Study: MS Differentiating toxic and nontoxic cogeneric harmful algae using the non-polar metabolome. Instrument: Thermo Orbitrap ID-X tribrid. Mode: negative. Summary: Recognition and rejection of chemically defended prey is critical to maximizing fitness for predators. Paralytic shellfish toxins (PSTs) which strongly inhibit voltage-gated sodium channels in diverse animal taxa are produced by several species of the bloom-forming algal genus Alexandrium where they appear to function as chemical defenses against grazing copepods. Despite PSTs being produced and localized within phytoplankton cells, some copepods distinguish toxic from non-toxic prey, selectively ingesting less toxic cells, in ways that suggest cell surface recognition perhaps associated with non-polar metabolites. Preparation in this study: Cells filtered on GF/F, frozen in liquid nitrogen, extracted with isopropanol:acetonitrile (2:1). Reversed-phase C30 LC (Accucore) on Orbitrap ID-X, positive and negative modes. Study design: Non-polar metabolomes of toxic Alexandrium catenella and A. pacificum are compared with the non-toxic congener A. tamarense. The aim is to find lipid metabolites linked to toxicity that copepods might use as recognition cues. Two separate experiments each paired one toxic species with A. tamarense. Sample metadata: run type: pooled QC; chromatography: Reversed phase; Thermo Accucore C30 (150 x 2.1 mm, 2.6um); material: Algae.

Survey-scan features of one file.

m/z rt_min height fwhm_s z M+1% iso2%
276.954 0.72 1.1e5 7 - - -
585.232 0.72 1.1e5 6 - - -
340.946 0.73 5.6e5 7 1 21 -
215.033 0.73 3.4e5 7 - - -
714.477 0.73 3.0e5 11 1 21 32
165.940 0.73 2.3e5 6 - - -
294.953 0.73 1.4e5 7 - - -
456.925 0.73 1.3e5 6 - - -
333.915 0.73 1.2e5 5 - - -
156.912 0.73 1.1e5 6 - - -
516.083 0.73 1.1e5 6 - - -
181.017 0.73 1.1e5 7 - - -
482.860 0.74 6.5e5 6 - - -
320.888 0.74 6.4e5 3 1 24 86
379.908 0.74 3.9e5 7 - - -
209.962 0.74 3.1e5 7 - - -
388.876 0.74 2.2e5 5 1 30 -
493.890 0.74 2.2e5 6 - - -
398.905 0.74 2.2e5 6 - - -
558.878 0.74 2.2e5 6 1 39 73
331.918 0.74 1.9e5 6 - - -
310.070 0.74 1.9e5 7 - - -
426.838 0.74 1.8e5 5 - - -
596.839 0.74 1.6e5 5 - - -
504.855 0.74 1.6e5 5 - - -
346.824 0.74 1.4e5 4 - - -
408.934 0.74 1.4e5 6 - - -
154.970 0.74 1.4e5 4 - - -
290.957 0.74 1.3e5 4 - - -
494.826 0.74 1.3e5 5 - - -
460.805 0.74 1.3e5 4 - - -
351.075 0.74 1.2e5 7 - - -
598.837 0.74 1.2e5 4 - - -
224.907 0.74 1.2e5 4 - - -
448.893 0.74 1.2e5 6 - - -
588.808 0.74 1.2e5 5 - - -
266.925 0.75 7.6e5 7 1 11 -
444.898 0.75 6.1e5 6 1 38 69
480.863 0.75 5.3e5 6 1 48 -
157.908 0.75 4.9e5 7 - - -
358.850 0.75 4.5e5 5 1 34 46
310.860 0.75 3.6e5 6 - - -
470.834 0.75 3.5e5 4 - - -
436.867 0.75 3.3e5 5 1 33 36
484.857 0.75 3.3e5 5 1 41 33
356.852 0.75 3.2e5 5 - - -
434.869 0.75 3.0e5 4 1 31 -
206.908 0.75 2.9e5 6 - - -
462.802 0.75 2.2e5 4 1 39 70
208.906 0.75 2.1e5 7 - - -
471.835 0.75 2.0e5 4 - - -
586.810 0.75 1.9e5 5 - - -
212.940 0.75 1.8e5 6 - - -
494.887 0.75 1.8e5 6 1 35 -
512.886 0.75 1.7e5 4 - - -
476.826 0.75 1.6e5 4 - - -
502.857 0.75 1.6e5 4 - - -
318.889 0.75 1.5e5 4 - - -
208.956 0.75 1.3e5 7 - - -
266.865 0.75 1.3e5 4 - - -
288.820 0.75 1.2e5 5 - - -
370.876 0.76 6.3e5 6 1 22 22
312.857 0.76 4.8e5 6 1 26 42
472.831 0.76 4.6e5 5 1 45 71
257.897 0.76 4.1e5 6 - - -
483.861 0.76 3.5e5 6 - - -
269.892 0.76 2.7e5 6 1 30 92
348.821 0.76 2.2e5 4 1 34 68
357.853 0.76 2.0e5 4 - - -
380.844 0.76 1.9e5 4 - - -
302.828 0.76 1.6e5 4 - - -
298.849 0.76 1.6e5 5 - - -
584.813 0.76 1.5e5 4 - - -
274.896 0.76 1.5e5 4 - - -
548.851 0.76 1.4e5 5 1 46 106
492.829 0.76 1.4e5 5 - - -
585.814 0.76 1.3e5 4 - - -
182.870 0.76 1.3e5 4 - - -
587.811 0.76 1.2e5 5 - - -
276.893 0.76 1.2e5 5 - - -
540.819 0.76 1.2e5 4 - - -
330.917 0.77 7.4e5 6 - - -
279.921 0.77 6.9e5 6 1 27 55
490.892 0.77 6.0e5 6 1 52 91
248.865 0.77 4.8e5 5 - - -
332.915 0.77 4.2e5 6 - - -
454.927 0.77 3.5e5 7 - - -
289.949 0.77 2.5e5 6 1 32 24
233.845 0.77 2.5e5 5 - - -
238.835 0.77 2.3e5 4 - - -
224.812 0.77 2.2e5 4 - - -
390.873 0.77 2.1e5 5 - - -
264.935 0.77 1.9e5 6 - - -
214.937 0.77 1.9e5 5 - - -
324.883 0.77 1.7e5 6 - - -
163.002 0.77 1.7e5 6 - - -
378.847 0.77 1.6e5 4 - - -
152.973 0.77 1.6e5 6 - - -
173.435 0.77 1.6e5 5 - - -
400.902 0.77 1.5e5 5 - - -
